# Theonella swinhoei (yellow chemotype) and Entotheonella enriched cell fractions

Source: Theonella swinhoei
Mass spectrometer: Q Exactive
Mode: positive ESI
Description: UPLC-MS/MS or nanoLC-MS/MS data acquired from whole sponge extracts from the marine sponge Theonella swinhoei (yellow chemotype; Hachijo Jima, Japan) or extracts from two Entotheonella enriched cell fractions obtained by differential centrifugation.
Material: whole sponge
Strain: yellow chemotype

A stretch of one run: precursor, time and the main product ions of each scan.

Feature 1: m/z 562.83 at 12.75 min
125.0000 <0.05> 131.0704 <0.06>
133.0860 <1.00> 134.0895 <0.05>
139.0753 <0.05> 151.1118 <0.04>
153.0913 <0.04> 167.0703 <0.40>
169.0260 <0.04> 173.0598 <0.10>
175.0754 <0.38> 176.0789 <0.04>
177.0910 <0.04> 177.1122 <0.26>
179.1066 <0.09> 185.0808 <0.08>
189.0905 <0.04> 195.1017 <0.06>
197.1170 <0.17> 217.0858 <0.07>
219.1013 <0.13> 239.1275 <0.17>
241.1430 <0.16> 273.1331 <0.04>
295.1675 <0.04> 323.1630 <0.04>
547.3137 <0.05> 561.2687 <0.06>

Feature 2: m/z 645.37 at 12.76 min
135.0806 <0.07> 151.1117 <0.06>
153.0910 <0.05> 167.0704 <0.05>
169.1011 <0.08> 173.0598 <0.15>
177.1124 <0.08> 199.0743 <0.03>
209.1329 <0.04> 211.1482 <0.17>
212.1512 <0.03> 215.1071 <0.04>
221.1340 <0.03> 227.1432 <0.09>
237.1276 <0.11> 239.1488 <0.03>
255.1378 <1.00> 256.1412 <0.22>
273.1494 <0.11> 274.1523 <0.03>
283.1325 <0.09> 283.1696 <0.06>
301.1432 <0.55> 302.1467 <0.12>
327.1595 <0.15> 328.1627 <0.04>
345.1694 <0.35> 346.1725 <0.09>

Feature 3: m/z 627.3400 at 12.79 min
133.0860 <0.61> 135.0805 <0.14>
151.1117 <0.07> 153.0909 <0.07>
167.0703 <0.22> 169.1013 <0.06>
173.0597 <0.31> 177.1123 <0.17>
179.1067 <0.07> 197.1172 <0.10>
211.1483 <0.07> 225.1117 <0.06>
227.1433 <0.13> 227.2004 <0.73>
228.2035 <0.08> 237.1279 <0.13>
239.1243 <0.08> 241.1430 <0.13>
255.1377 <1.00> 256.1411 <0.21>
273.1504 <0.10> 283.1318 <0.07>
285.1118 <0.08> 301.1432 <0.31>
302.1455 <0.06> 327.1591 <0.08>
345.1693 <0.28> 346.1725 <0.06>

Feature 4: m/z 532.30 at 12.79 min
113.0601 <1.00> 114.0634 <0.08>
117.0914 <0.03> 131.0704 <0.03>
133.0860 <0.55> 134.0894 <0.04>
139.0755 <0.04> 147.1017 <0.04>
149.0598 <0.03> 153.0912 <0.03>
167.0702 <0.30> 168.0739 <0.03>
173.0596 <0.05> 175.0756 <0.04>
177.1125 <0.13> 185.0810 <0.07>
187.1119 <0.05> 189.0909 <0.04>
195.0812 <0.03> 225.0428 <0.03>
225.1116 <0.04> 229.1057 <0.03>
239.0963 <0.04> 273.1329 <0.03>
277.1830 <0.03> 295.1676 <0.03>
367.2144 <0.04> 395.2098 <0.03>

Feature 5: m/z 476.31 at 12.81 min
103.0756 <0.02> 105.0341 <0.06>
106.0522 <0.14> 113.0601 <1.00>
114.0632 <0.07> 117.0915 <0.02>
131.0703 <0.04> 133.0860 <0.58>
134.0894 <0.04> 139.0757 <0.04>
167.0701 <0.35> 168.0738 <0.04>
173.0595 <0.02> 175.0755 <0.05>
177.1122 <0.10> 185.0806 <0.08>
197.1171 <0.02> 225.0431 <0.04>
229.1067 <0.04> 239.0946 <0.04>
239.1277 <0.02> 241.1435 <0.02>
273.1325 <0.04> 299.0610 <0.04>

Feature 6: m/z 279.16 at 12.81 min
72.9378 <0.02> 81.0009 <0.02>
89.9404 <0.02> 90.9482 <0.03>
107.9508 <0.02> 109.0319 <0.02>
113.0601 <0.02> 116.9636 <0.02>
118.9428 <0.17> 130.9791 <0.01>
131.9870 <0.02> 136.9532 <0.13>
148.9910 <0.02> 149.0233 <0.58>
150.0267 <0.06> 151.9767 <0.01>
158.9942 <0.02> 160.9895 <0.45>
161.9917 <0.03> 176.9848 <0.01>
177.0050 <0.05> 177.9560 <0.01>
179.0001 <1.00> 180.0026 <0.06>
193.0160 <0.01> 197.0106 <0.03>
226.8934 <0.02> 230.8682 <0.02>

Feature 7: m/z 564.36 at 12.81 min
125.0002 <0.03> 131.0704 <0.03>
133.0860 <1.00> 134.0896 <0.07>
139.0757 <0.06> 151.1117 <0.08>
167.0704 <0.53> 168.0737 <0.04>
169.1010 <0.03> 173.0595 <0.08>
175.0751 <0.21> 176.0782 <0.04>
177.0912 <0.03> 177.1121 <0.23>
179.1065 <0.07> 185.0807 <0.15>
195.1020 <0.07> 197.1169 <0.21>
219.1014 <0.06> 225.1121 <0.03>
229.1073 <0.03> 239.1273 <0.13>
239.1487 <0.03> 241.1441 <0.17>
273.1336 <0.06> 283.1754 <0.03>
535.3120 <0.08> 547.3146 <0.03>

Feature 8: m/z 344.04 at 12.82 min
87.0447 <0.02> 89.0603 <0.16>
98.9847 <1.00> 116.9951 <0.01>
133.0861 <0.12> 174.9922 <0.39>
176.9891 <0.08> 177.1121 <0.02>
251.0000 <0.05> 252.9970 <0.03>

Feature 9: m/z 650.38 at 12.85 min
90.0637 <0.03> 103.0758 <0.03>
105.0339 <0.14> 106.0523 <0.06>
113.0601 <1.00> 114.0633 <0.06>
121.1015 <0.03> 123.1172 <0.02>
125.0001 <0.03> 131.0703 <0.03>
133.0861 <0.44> 149.0960 <0.03>
151.1118 <0.05> 153.0909 <0.03>
167.0704 <0.09> 173.0599 <0.07>
175.0755 <0.18> 177.0911 <0.04>
177.1125 <0.08> 179.1067 <0.08>
195.1019 <0.07> 197.1173 <0.14>
217.0859 <0.05> 219.1018 <0.06>
225.1118 <0.03> 239.1276 <0.17>
240.1314 <0.03> 241.1433 <0.15>

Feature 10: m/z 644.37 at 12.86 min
133.0861 <0.27> 135.0805 <0.06>
151.1117 <0.05> 167.0704 <0.07>
169.1011 <0.07> 173.0597 <0.16>
177.1124 <0.06> 199.0754 <0.05>
209.1331 <0.05> 211.1482 <0.16>
215.1066 <0.04> 221.1341 <0.03>
227.1430 <0.10> 237.1277 <0.11>
239.1470 <0.04> 253.1237 <0.04>
255.1378 <1.00> 256.1411 <0.21>
273.1491 <0.12> 281.1173 <0.04>
283.1325 <0.09> 283.1700 <0.04>
301.1433 <0.56> 302.1465 <0.14>
327.1592 <0.18> 328.1620 <0.05>
345.1694 <0.37> 346.1729 <0.09>

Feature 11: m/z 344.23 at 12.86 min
87.0446 <0.02> 89.0603 <0.15>
98.9846 <1.00> 116.9950 <0.02>
133.0860 <0.12> 174.9922 <0.38>
176.9890 <0.08> 177.1121 <0.02>
250.9999 <0.05> 252.9970 <0.03>

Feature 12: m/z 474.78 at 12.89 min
103.0759 <0.03> 105.0340 <0.06>
106.0523 <0.15> 113.0601 <1.00>
114.0634 <0.07> 117.0912 <0.01>
121.0648 <0.01> 131.0704 <0.02>
133.0860 <0.60> 134.0893 <0.02>
139.0751 <0.03> 167.0701 <0.40>
168.0736 <0.04> 173.0598 <0.03>
175.0754 <0.08> 176.0789 <0.01>
177.1122 <0.12> 185.0808 <0.09>
189.0909 <0.01> 197.1170 <0.02>
217.0858 <0.02> 219.1024 <0.02>
225.0427 <0.05> 229.1067 <0.05>
239.0942 <0.04> 239.1268 <0.01>
273.1334 <0.05> 299.0616 <0.04>

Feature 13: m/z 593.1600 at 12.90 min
133.0861 <0.62> 149.0449 <0.06>
167.0555 <0.15> 167.0702 <0.40>
173.0597 <0.12> 177.1124 <0.17>
179.1068 <0.07> 185.0806 <0.09>
197.1170 <0.08> 221.0831 <0.06>
225.1119 <0.19> 229.1060 <0.05>
239.0943 <0.35> 240.0948 <0.07>
241.1431 <0.09> 268.9777 <0.14>
273.1329 <0.06> 285.0095 <1.00>
286.0097 <0.23> 287.0074 <0.11>
299.0615 <0.42> 300.0620 <0.11>
303.0200 <0.16> 344.9762 <0.10>
355.0698 <0.52> 356.0704 <0.18>
357.0683 <0.10> 418.9946 <0.15>

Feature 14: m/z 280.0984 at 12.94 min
55.9352 <0.02> 57.0707 <0.10>
72.9378 <0.04> 74.9534 <0.02>
89.9404 <0.02> 90.9483 <0.08>
107.9508 <0.02> 113.0601 <0.03>
116.9475 <0.02> 116.9637 <0.03>
118.9429 <0.54> 130.9791 <0.03>
131.9871 <0.03> 134.9579 <0.02>
136.9532 <0.40> 148.9906 <0.03>
149.0233 <0.64> 150.0267 <0.06>
158.9941 <0.02> 160.9895 <0.48>
161.9921 <0.03> 176.9847 <0.02>
177.0049 <0.04> 179.0001 <1.00>
180.0024 <0.07> 197.0107 <0.03>
226.8934 <0.02> 230.8678 <0.02>

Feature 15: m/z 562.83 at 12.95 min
117.0916 <0.04> 125.0000 <0.05>
131.0703 <0.07> 133.0860 <1.00>
139.0754 <0.07> 151.1118 <0.04>
167.0703 <0.61> 168.0735 <0.05>
169.0262 <0.05> 173.0597 <0.11>
175.0754 <0.47> 176.0791 <0.06>
177.1124 <0.25> 179.1062 <0.08>
185.0811 <0.11> 189.0909 <0.06>
195.1017 <0.07> 197.1172 <0.16>
217.0861 <0.09> 219.1017 <0.17>
229.1066 <0.06> 239.1272 <0.15>
241.1433 <0.17> 273.1326 <0.07>
367.2082 <0.04> 535.3163 <0.05>
547.3150 <0.05> 561.2662 <0.13>

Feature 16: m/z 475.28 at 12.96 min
103.0756 <0.03> 105.0340 <0.11>
106.0523 <0.16> 113.0601 <1.00>
114.0634 <0.06> 115.0393 <0.04>
117.0915 <0.03> 131.0706 <0.04>
133.0860 <0.84> 134.0893 <0.05>
139.0754 <0.04> 167.0702 <0.41>
168.0738 <0.04> 173.0593 <0.04>
175.0755 <0.20> 176.0789 <0.03>
177.0913 <0.02> 177.1123 <0.15>
181.0860 <0.02> 185.0808 <0.08>
197.1173 <0.04> 219.1019 <0.04>
225.0428 <0.05> 229.1069 <0.04>
239.0946 <0.05> 239.1273 <0.03>
273.1332 <0.04> 299.0617 <0.04>

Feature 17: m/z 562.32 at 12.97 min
125.0003 <0.05> 131.0706 <0.05>
133.0860 <1.00> 139.0754 <0.07>
151.1118 <0.05> 153.0911 <0.04>
167.0703 <0.56> 168.0737 <0.06>
169.0264 <0.05> 173.0597 <0.16>
175.0754 <0.54> 176.0788 <0.05>
177.0910 <0.04> 177.1123 <0.23>
179.1060 <0.10> 185.0812 <0.10>
189.0907 <0.09> 195.1014 <0.07>
197.1172 <0.21> 217.0858 <0.14>
219.1015 <0.18> 229.1062 <0.08>
239.1276 <0.19> 240.1321 <0.05>
241.1433 <0.18> 273.1318 <0.05>
367.2094 <0.04> 547.3123 <0.06>

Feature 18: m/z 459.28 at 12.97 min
103.0757 <0.04> 105.0338 <0.12>
106.0523 <0.12> 113.0600 <1.00>
114.0634 <0.07> 115.0391 <0.05>
125.0000 <0.12> 131.0703 <0.04>
133.0860 <0.56> 134.0895 <0.04>
139.0755 <0.03> 149.0450 <0.02>
167.0555 <0.08> 167.0704 <0.27>
169.0260 <0.06> 173.0593 <0.04>
175.0754 <0.10> 177.1122 <0.10>
179.1064 <0.04> 185.0805 <0.06>
197.1175 <0.03> 225.0429 <0.08>
225.1106 <0.03> 229.1074 <0.03>
239.0944 <0.07> 273.1329 <0.04>
299.0612 <0.06> 325.2107 <0.03>

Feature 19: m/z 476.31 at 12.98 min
103.0758 <0.03> 105.0339 <0.12>
106.0523 <0.16> 113.0601 <1.00>
114.0633 <0.07> 115.0393 <0.02>
117.0914 <0.03> 131.0704 <0.04>
133.0861 <0.83> 134.0897 <0.06>
139.0757 <0.04> 149.0449 <0.03>
167.0702 <0.36> 168.0737 <0.04>
173.0592 <0.03> 175.0753 <0.09>
175.0960 <0.02> 177.1123 <0.18>
179.1062 <0.03> 185.0806 <0.07>
185.0964 <0.02> 197.1172 <0.04>
225.0425 <0.05> 229.1064 <0.03>
239.0940 <0.05> 239.1274 <0.02>
273.1325 <0.03> 299.0611 <0.05>

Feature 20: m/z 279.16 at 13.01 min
72.9377 <0.02> 81.0008 <0.02>
89.9404 <0.02> 90.9482 <0.03>
107.9507 <0.02> 109.0318 <0.02>
113.0599 <0.03> 116.9636 <0.02>
118.9428 <0.19> 130.9792 <0.01>
131.9870 <0.02> 136.9532 <0.13>
148.9897 <0.02> 149.0233 <0.56>
150.0266 <0.05> 151.9766 <0.01>
158.9941 <0.02> 160.9894 <0.47>
161.9917 <0.03> 176.9845 <0.02>
177.0048 <0.05> 179.0000 <1.00>
180.0024 <0.06> 191.0000 <0.01>
197.0106 <0.03> 208.8827 <0.01>
226.8933 <0.02> 230.8683 <0.02>

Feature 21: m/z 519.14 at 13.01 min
113.0601 <0.61> 114.0633 <0.04>
133.0860 <0.50> 149.0449 <0.14>
167.0556 <0.30> 167.0704 <0.27>
173.0595 <0.04> 175.0755 <0.16>
177.1124 <0.11> 185.0810 <0.05>
197.1170 <0.05> 219.1017 <0.05>
223.0630 <0.04> 225.0428 <0.07>
239.0946 <0.09> 239.1275 <0.04>
241.1430 <0.05> 281.0499 <0.06>
283.0294 <0.04> 299.0615 <1.00>
300.0620 <0.25> 301.0594 <0.13>
344.9763 <0.24> 345.9761 <0.07>
346.9744 <0.04> 359.0283 <0.08>
360.0287 <0.04> 517.2437 <0.04>

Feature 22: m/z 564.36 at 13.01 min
125.0000 <0.08> 131.0705 <0.06>
133.0861 <1.00> 134.0894 <0.08>
139.0756 <0.05> 149.0963 <0.04>
151.1118 <0.05> 167.0703 <0.29>
169.0262 <0.04> 173.0598 <0.09>
175.0754 <0.32> 176.0785 <0.06>
177.0913 <0.05> 177.1123 <0.24>
179.1065 <0.09> 185.0804 <0.05>
185.0966 <0.04> 195.1016 <0.06>
197.1170 <0.22> 211.1481 <0.04>
219.1021 <0.14> 225.1118 <0.05>
239.1273 <0.11> 241.1430 <0.16>
273.1333 <0.04> 534.2675 <0.05>
535.3130 <0.12> 547.3165 <0.06>

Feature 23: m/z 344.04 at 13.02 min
73.0291 <0.01> 87.0447 <0.02>
89.0603 <0.16> 98.9847 <1.00>
116.9952 <0.01> 133.0860 <0.12>
174.9922 <0.37> 176.9891 <0.08>
177.1123 <0.02> 251.0000 <0.05>
252.9971 <0.03>

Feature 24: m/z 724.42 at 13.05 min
151.1116 <0.04> 153.0910 <0.07>
157.0861 <0.09> 163.0757 <0.09>
167.0708 <0.09> 169.0496 <0.06>
169.1013 <0.03> 173.0598 <0.19>
175.0757 <0.06> 177.0908 <0.04>
177.1126 <0.15> 179.1067 <0.11>
181.0873 <0.07> 181.1223 <0.50>
182.1260 <0.06> 195.1217 <0.03>
197.1172 <0.10> 207.1014 <0.08>
219.1375 <0.04> 225.1121 <1.00>
226.1155 <0.14> 227.1280 <0.04>
239.1274 <0.08> 241.1432 <0.19>
253.1060 <0.06> 269.1388 <0.04>
283.1748 <0.04> 367.2122 <0.05>

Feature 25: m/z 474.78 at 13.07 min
103.0758 <0.05> 105.0340 <0.16>
106.0523 <0.14> 113.0601 <0.84>
114.0633 <0.06> 115.0394 <0.04>
117.0914 <0.03> 129.0549 <0.03>
131.0704 <0.06> 133.0861 <1.00>
134.0894 <0.04> 135.0806 <0.03>
139.0756 <0.04> 167.0702 <0.29>
173.0597 <0.07> 175.0755 <0.23>
176.0793 <0.03> 177.1123 <0.20>
181.0860 <0.06> 185.0811 <0.05>
189.0910 <0.04> 197.1171 <0.05>
217.0863 <0.05> 219.1022 <0.06>
225.0430 <0.05> 239.0937 <0.04>
239.1275 <0.04> 299.0616 <0.04>

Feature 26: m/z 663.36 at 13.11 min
103.0758 <0.02> 105.0340 <0.11>
106.0523 <0.02> 107.0860 <0.02>
109.0652 <0.02> 109.1017 <0.02>
113.0601 <1.00> 114.0633 <0.06>
131.0704 <0.02> 133.0861 <0.23>
135.0806 <0.03> 137.0961 <0.02>
149.0598 <0.02> 153.0909 <0.03>
157.0860 <0.02> 163.0754 <0.02>
167.0705 <0.03> 169.0498 <0.02>
173.0597 <0.04> 175.0757 <0.02>
177.1127 <0.04> 179.1067 <0.02>
181.1223 <0.08> 187.1119 <0.04>
189.0910 <0.02> 197.1172 <0.02>
225.1120 <0.10> 239.1274 <0.04>

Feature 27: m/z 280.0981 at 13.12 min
55.9353 <0.02> 57.0708 <0.11>
72.9378 <0.04> 74.9534 <0.02>
89.9404 <0.02> 90.9483 <0.08>
107.9509 <0.02> 113.0601 <0.03>
116.9476 <0.02> 116.9636 <0.03>
118.9429 <0.52> 130.9792 <0.02>
131.9872 <0.02> 134.9581 <0.02>
136.9533 <0.41> 148.9906 <0.03>
149.0234 <0.67> 150.0267 <0.07>
151.9768 <0.02> 158.9943 <0.02>
160.9895 <0.47> 161.9919 <0.03>
177.0051 <0.04> 179.0002 <1.00>
180.0026 <0.07> 197.0108 <0.03>
226.8934 <0.02> 230.8681 <0.02>

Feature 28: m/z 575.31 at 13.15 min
131.0704 <0.06> 133.0861 <1.00>
134.0895 <0.06> 135.0804 <0.06>
149.0597 <0.07> 153.0909 <0.06>
161.0962 <0.06> 165.0728 <0.06>
167.0703 <0.16> 173.0599 <0.20>
175.0757 <0.10> 177.1125 <0.27>
179.1066 <0.06> 181.0863 <0.05>
181.1221 <0.10> 185.0957 <0.10>
187.1117 <0.13> 189.0909 <0.07>
197.1172 <0.06> 213.0918 <0.05>
215.1065 <0.05> 225.1117 <0.19>
239.1274 <0.10> 241.0861 <0.05>
241.1434 <0.05> 259.1328 <0.05>
367.2142 <0.06> 541.3029 <0.06>

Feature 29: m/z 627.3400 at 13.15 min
133.0861 <0.50> 151.1118 <0.08>
153.0910 <0.06> 167.0704 <0.10>
169.1012 <0.10> 173.0598 <0.29>
175.0759 <0.04> 177.1125 <0.14>
179.1064 <0.08> 197.1176 <0.13>
211.1485 <0.07> 215.1067 <0.08>
217.0862 <0.04> 227.1439 <0.09>
227.2006 <1.00> 228.2040 <0.12>
237.1285 <0.07> 239.1278 <0.07>
241.1434 <0.16> 255.1382 <0.19>
273.1500 <0.09> 283.1314 <0.04>
285.1117 <0.08> 301.1435 <0.25>
302.1470 <0.05> 327.1588 <0.04>
345.1698 <0.21> 346.1729 <0.06>

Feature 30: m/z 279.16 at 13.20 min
72.9378 <0.02> 81.0009 <0.02>
89.9404 <0.02> 90.9483 <0.03>
107.9508 <0.02> 109.0319 <0.03>
113.0600 <0.02> 116.9637 <0.02>
118.9429 <0.16> 130.9793 <0.01>
131.9871 <0.02> 136.9532 <0.14>
148.9898 <0.01> 149.0234 <0.58>
150.0267 <0.06> 151.9765 <0.02>
158.9942 <0.02> 160.9895 <0.43>
161.9919 <0.02> 176.9848 <0.01>
177.0051 <0.05> 179.0001 <1.00>
180.0024 <0.06> 193.0159 <0.01>
197.0107 <0.03> 208.8829 <0.01>
226.8935 <0.02> 230.8679 <0.02>

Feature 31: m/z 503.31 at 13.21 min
105.0339 <0.18> 106.0523 <0.07>
113.0601 <1.00> 114.0634 <0.08>
115.0391 <0.03> 117.0913 <0.04>
125.0001 <0.06> 131.0705 <0.03>
133.0861 <0.48> 134.0894 <0.03>
135.0808 <0.02> 149.0597 <0.03>
153.0912 <0.03> 167.0704 <0.11>
169.0260 <0.03> 173.0594 <0.07>
175.0754 <0.13> 177.0904 <0.03>
177.1125 <0.09> 179.1065 <0.04>
181.0862 <0.03> 181.1219 <0.03>
197.1176 <0.04> 219.1016 <0.05>
225.1120 <0.09> 241.1426 <0.03>
299.0620 <0.03> 418.9951 <0.06>

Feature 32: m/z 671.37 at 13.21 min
151.1117 <0.10> 153.0910 <0.08>
167.0704 <0.10> 169.1011 <0.15>
173.0598 <0.38> 177.1125 <0.12>
179.1066 <0.08> 197.1174 <0.13>
211.1482 <0.12> 215.1066 <0.13>
227.1433 <0.13> 227.2005 <1.00>
228.2040 <0.12> 237.1279 <0.11>
239.1253 <0.10> 241.1432 <0.17>
255.1380 <0.28> 273.1487 <0.13>
283.1318 <0.08> 285.1116 <0.07>
301.1433 <0.38> 302.1470 <0.08>
327.1590 <0.07> 345.1693 <0.35>
346.1729 <0.09> 359.0287 <0.07>
360.0293 <0.06> 361.0262 <0.12>

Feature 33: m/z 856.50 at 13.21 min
177.1127 <0.06> 181.0860 <0.05>
225.1109 <0.06> 239.1271 <0.04>
241.1427 <0.04> 367.2125 <0.04>
483.2589 <0.05> 533.3025 <0.04>
547.3157 <0.08> 561.3287 <0.04>
579.3398 <0.27> 580.3422 <0.10>
596.3695 <0.09> 597.3518 <0.23>
598.3533 <0.08> 627.3607 <0.08>
670.3658 <0.33> 671.3698 <0.13>
744.4138 <0.04> 776.4468 <0.12>
777.4472 <0.07> 778.4245 <0.05>
794.4549 <0.26> 795.4597 <0.15>
806.4465 <0.04> 824.4648 <1.00>
825.4671 <0.58> 826.4703 <0.14>

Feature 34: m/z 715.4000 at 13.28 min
151.1117 <0.14> 153.0911 <0.12>
167.0704 <0.10> 169.1011 <0.25>
173.0598 <0.63> 174.0634 <0.08>
175.0759 <0.08> 177.1125 <0.17>
179.1067 <0.09> 197.1173 <0.10>
211.1483 <0.17> 215.1069 <0.18>
227.1433 <0.22> 227.2005 <1.00>
228.2040 <0.11> 237.1280 <0.15>
239.1274 <0.13> 241.1430 <0.16>
255.1380 <0.39> 273.1488 <0.22>
283.1320 <0.13> 285.1114 <0.10>
301.1432 <0.60> 302.1471 <0.12>
327.1593 <0.09> 345.1695 <0.68>
346.1727 <0.15> 713.3717 <0.14>

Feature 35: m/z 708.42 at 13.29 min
149.0600 <0.05> 149.0962 <0.10>
151.1118 <0.04> 153.0911 <0.29>
163.0756 <0.04> 167.0705 <0.07>
173.0597 <0.12> 175.0756 <0.06>
177.0911 <0.13> 177.1124 <0.13>
179.1066 <0.08> 187.1117 <0.09>
193.1225 <0.06> 195.1019 <0.14>
197.1175 <0.12> 219.1013 <0.04>
225.1118 <0.10> 239.1278 <1.00>
240.1313 <0.15> 241.1434 <0.25>
243.1019 <0.04> 259.1344 <0.04>
277.1802 <0.07> 283.1519 <0.05>
323.1866 <0.06> 367.2118 <0.25>
674.3770 <0.08> 676.3893 <0.05>

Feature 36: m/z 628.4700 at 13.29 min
133.0861 <0.56> 151.1117 <0.05>
153.0910 <0.06> 167.0704 <0.11>
169.1012 <0.08> 173.0598 <0.25>
175.0759 <0.05> 177.1127 <0.14>
179.1064 <0.06> 195.0802 <0.04>
197.0960 <0.08> 197.1169 <0.11>
211.1482 <0.07> 215.1068 <0.06>
225.0905 <0.05> 227.2005 <1.00>
228.2039 <0.18> 237.1287 <0.05>
239.1272 <0.11> 241.1221 <0.04>
241.1433 <0.13> 255.1382 <0.10>
269.1176 <0.05> 285.1116 <0.09>
287.1268 <0.09> 301.1437 <0.08>
327.1577 <0.05> 345.1693 <0.06>

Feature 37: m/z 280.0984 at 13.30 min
55.9352 <0.02> 57.0708 <0.10>
72.9378 <0.04> 89.9405 <0.02>
90.9483 <0.08> 107.9509 <0.02>
113.0601 <0.03> 116.9476 <0.02>
116.9637 <0.02> 118.9429 <0.48>
130.9792 <0.03> 131.9872 <0.02>
134.9581 <0.02> 136.9533 <0.49>
148.9908 <0.03> 149.0234 <0.65>
150.0267 <0.06> 151.9767 <0.02>
158.9943 <0.02> 160.9895 <0.55>
161.9921 <0.04> 177.0050 <0.04>
179.0002 <1.00> 180.0026 <0.07>
197.0108 <0.03> 208.8830 <0.02>
226.8934 <0.03> 230.8682 <0.02>

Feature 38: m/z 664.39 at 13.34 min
149.0600 <0.06> 149.0961 <0.10>
151.1117 <0.06> 153.0910 <0.28>
161.0965 <0.08> 167.0703 <0.09>
173.0596 <0.13> 175.0758 <0.11>
177.0909 <0.12> 177.1123 <0.20>
179.1065 <0.09> 187.1117 <0.12>
189.0910 <0.10> 193.1220 <0.07>
195.1017 <0.15> 197.1173 <0.15>
219.1012 <0.05> 225.1112 <0.15>
233.1173 <0.05> 239.1276 <1.00>
240.1312 <0.15> 241.1432 <0.33>
259.1329 <0.05> 277.1810 <0.09>
283.1505 <0.07> 323.1863 <0.07>
367.2117 <0.30> 369.1894 <0.05>

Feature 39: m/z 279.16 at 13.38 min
72.9378 <0.02> 81.0009 <0.02>
89.9404 <0.02> 90.9483 <0.03>
107.9509 <0.02> 109.0320 <0.02>
113.0601 <0.02> 116.9637 <0.02>
118.9429 <0.16> 130.9792 <0.01>
131.9871 <0.02> 134.9740 <0.01>
136.9533 <0.15> 148.9908 <0.02>
149.0234 <0.44> 150.0267 <0.04>
151.9767 <0.02> 158.9942 <0.02>
160.9895 <0.45> 161.9921 <0.03>
176.9850 <0.01> 177.0050 <0.05>
179.0001 <1.00> 180.0025 <0.07>
197.0107 <0.03> 208.8830 <0.01>
226.8935 <0.02> 230.8681 <0.01>

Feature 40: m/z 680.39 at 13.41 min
103.0396 <0.02> 105.0340 <0.13>
107.0859 <0.03> 109.0650 <0.02>
109.1017 <0.02> 113.0601 <1.00>
114.0634 <0.07> 131.0704 <0.02>
133.0861 <0.30> 135.0807 <0.04>
149.0596 <0.02> 151.1116 <0.03>
153.0910 <0.03> 163.0753 <0.05>
167.0703 <0.04> 173.0598 <0.09>
175.0754 <0.03> 177.0909 <0.02>
177.1121 <0.05> 179.1066 <0.05>
181.0860 <0.04> 197.1169 <0.05>
207.1014 <0.02> 225.1120 <0.17>
226.1156 <0.02> 239.1272 <0.03>
241.1432 <0.07> 249.1111 <0.02>

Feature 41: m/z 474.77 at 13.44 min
103.0757 <0.04> 105.0339 <0.19>
106.0524 <0.12> 113.0601 <0.97>
114.0633 <0.07> 129.0549 <0.03>
131.0704 <0.05> 133.0860 <1.00>
134.0896 <0.05> 139.0754 <0.03>
151.1118 <0.02> 167.0701 <0.26>
168.0731 <0.03> 173.0597 <0.10>
175.0755 <0.24> 175.0961 <0.03>
176.0786 <0.03> 177.1121 <0.22>
179.1060 <0.04> 197.1174 <0.06>
217.0858 <0.06> 219.1025 <0.06>
225.0424 <0.04> 239.0935 <0.05>
239.1277 <0.04> 241.1427 <0.04>
299.0617 <0.03> 473.2153 <0.04>

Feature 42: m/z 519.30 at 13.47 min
113.0601 <0.66> 114.0634 <0.04>
131.0704 <0.03> 133.0861 <0.61>
149.0449 <0.13> 167.0554 <0.30>
167.0702 <0.20> 168.0555 <0.04>
173.0596 <0.08> 175.0755 <0.31>
176.0788 <0.04> 177.1123 <0.15>
179.1065 <0.05> 197.1169 <0.08>
219.1017 <0.09> 223.0629 <0.04>
225.0425 <0.07> 239.0948 <0.08>
239.1273 <0.06> 241.1432 <0.06>
281.0505 <0.07> 299.0616 <1.00>
300.0622 <0.28> 301.0594 <0.15>
344.9761 <0.25> 345.9769 <0.08>
346.9742 <0.04> 359.0282 <0.10>

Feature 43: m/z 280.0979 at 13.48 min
55.9352 <0.02> 57.0707 <0.10>
72.9378 <0.04> 89.9405 <0.02>
90.9483 <0.08> 107.9508 <0.02>
113.0600 <0.02> 116.9476 <0.02>
116.9636 <0.02> 118.9429 <0.52>
130.9792 <0.02> 131.9872 <0.02>
134.9582 <0.02> 136.9533 <0.43>
148.9907 <0.03> 149.0234 <0.65>
150.0267 <0.07> 151.9766 <0.02>
158.9943 <0.02> 160.9895 <0.46>
161.9920 <0.03> 177.0051 <0.04>
179.0001 <1.00> 180.0026 <0.07>
197.0107 <0.03> 208.8833 <0.02>
226.8934 <0.02> 230.8683 <0.02>

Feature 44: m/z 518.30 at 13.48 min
113.0601 <0.66> 114.0634 <0.05>
133.0861 <0.51> 149.0449 <0.16>
167.0556 <0.28> 167.0704 <0.25>
168.0560 <0.03> 173.0597 <0.07>
175.0755 <0.16> 177.1123 <0.13>
179.1066 <0.03> 189.0911 <0.04>
197.1173 <0.07> 217.0862 <0.10>
219.1010 <0.04> 223.0636 <0.03>
225.0424 <0.05> 239.0945 <0.10>
239.1275 <0.06> 241.1428 <0.06>
281.0500 <0.08> 283.0302 <0.03>
299.0615 <1.00> 300.0622 <0.23>
344.9760 <0.28> 345.9757 <0.06>
359.0275 <0.10> 360.0276 <0.04>

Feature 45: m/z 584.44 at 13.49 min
131.0706 <0.05> 133.0861 <0.65>
134.0894 <0.04> 149.0598 <0.05>
151.1115 <0.05> 153.0913 <0.05>
167.0704 <0.28> 169.1013 <0.08>
173.0599 <0.32> 175.0764 <0.05>
177.1129 <0.14> 179.1064 <0.07>
187.1122 <0.04> 195.0808 <0.04>
197.0963 <0.10> 197.1175 <0.10>
211.1483 <0.04> 225.0912 <0.08>
227.2006 <1.00> 228.2041 <0.16>
239.1278 <0.09> 241.1222 <0.08>
241.1440 <0.12> 255.1398 <0.07>
269.1172 <0.12> 285.1119 <0.07>
287.1273 <0.13> 521.2747 <0.05>

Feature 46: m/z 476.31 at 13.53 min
103.0758 <0.04> 105.0339 <0.14>
106.0523 <0.14> 113.0600 <1.00>
114.0633 <0.08> 117.0913 <0.02>
131.0703 <0.05> 133.0860 <0.92>
134.0893 <0.06> 139.0756 <0.03>
149.0450 <0.02> 151.1119 <0.03>
167.0557 <0.04> 167.0701 <0.32>
168.0734 <0.03> 169.1008 <0.04>
173.0598 <0.08> 175.0755 <0.10>
177.1124 <0.17> 179.1062 <0.03>
197.1167 <0.05> 211.1479 <0.03>
219.1028 <0.03> 225.0427 <0.07>
239.0944 <0.06> 239.1266 <0.04>
241.1434 <0.03> 299.0609 <0.07>

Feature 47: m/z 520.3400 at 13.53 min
113.0601 <0.86> 114.0634 <0.06>
131.0705 <0.04> 133.0860 <0.70>
134.0894 <0.06> 149.0449 <0.14>
167.0554 <0.35> 167.0702 <0.30>
173.0596 <0.09> 175.0755 <0.13>
177.1124 <0.17> 179.1066 <0.05>
197.1170 <0.10> 211.1482 <0.04>
223.0632 <0.05> 225.0427 <0.08>
239.0949 <0.08> 239.1274 <0.06>
241.1433 <0.07> 281.0509 <0.08>
283.0270 <0.04> 299.0615 <1.00>
300.0621 <0.31> 301.0593 <0.18>
344.9760 <0.28> 345.9764 <0.09>
346.9743 <0.07> 359.0284 <0.10>

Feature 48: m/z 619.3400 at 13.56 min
131.0703 <0.06> 133.0861 <1.00>
134.0896 <0.06> 135.0806 <0.14>
149.0599 <0.11> 151.1117 <0.05>
153.0910 <0.13> 157.0861 <0.05>
163.0754 <0.17> 167.0705 <0.19>
169.0495 <0.07> 173.0598 <0.22>
175.0756 <0.08> 177.1124 <0.25>
179.1067 <0.16> 181.0861 <0.14>
187.1118 <0.25> 197.1173 <0.09>
207.1014 <0.08> 215.1071 <0.07>
225.1121 <0.82> 226.1157 <0.11>
227.1275 <0.12> 239.1276 <0.19>
241.1426 <0.07> 259.1325 <0.10>
521.2755 <0.11> 585.3295 <0.07>

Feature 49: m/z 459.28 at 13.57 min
102.0680 <0.04> 103.0395 <0.05>
103.0758 <0.05> 105.0340 <0.17>
106.0523 <0.07> 107.0859 <0.03>
113.0601 <1.00> 114.0634 <0.07>
125.0001 <0.15> 130.1591 <0.04>
131.0703 <0.04> 133.0861 <0.63>
134.0895 <0.04> 149.0593 <0.03>
151.1117 <0.03> 167.0556 <0.08>
167.0703 <0.19> 169.0261 <0.07>
173.0597 <0.10> 175.0754 <0.10>
177.1124 <0.10> 179.1066 <0.04>
197.1174 <0.04> 225.0428 <0.08>
225.1118 <0.03> 239.0938 <0.07>
299.0618 <0.06> 358.0416 <0.04>

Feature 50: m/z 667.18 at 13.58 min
149.0451 <0.10> 151.1118 <0.12>
153.0910 <0.20> 167.0556 <0.20>
167.0704 <0.13> 173.0599 <0.18>
177.1124 <0.18> 179.1067 <0.23>
195.0806 <0.08> 197.1172 <0.45>
225.0429 <0.19> 225.1108 <0.10>
227.1276 <0.14> 239.0952 <0.15>
239.1277 <0.13> 241.1433 <0.88>
242.1469 <0.16> 279.1758 <0.09>
285.0095 <0.19> 299.0617 <0.14>
323.1622 <0.23> 342.9958 <0.10>
355.0696 <0.09> 359.0282 <1.00>
360.0287 <0.31> 361.0263 <0.16>
367.2114 <0.12> 413.1952 <0.11>

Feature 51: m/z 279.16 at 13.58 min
72.9378 <0.02> 81.0008 <0.02>
89.9404 <0.02> 90.9482 <0.03>
107.9509 <0.02> 109.0320 <0.02>
113.0601 <0.02> 116.9636 <0.02>
118.9428 <0.18> 130.9793 <0.01>
131.9871 <0.02> 134.9739 <0.01>
136.9532 <0.14> 148.9898 <0.02>
149.0233 <0.45> 150.0267 <0.04>
151.9767 <0.01> 158.9942 <0.02>
160.9895 <0.46> 161.9919 <0.03>
176.9848 <0.01> 177.0049 <0.05>
179.0001 <1.00> 180.0025 <0.06>
197.0107 <0.03> 208.8830 <0.01>
226.8934 <0.02> 230.8680 <0.01>
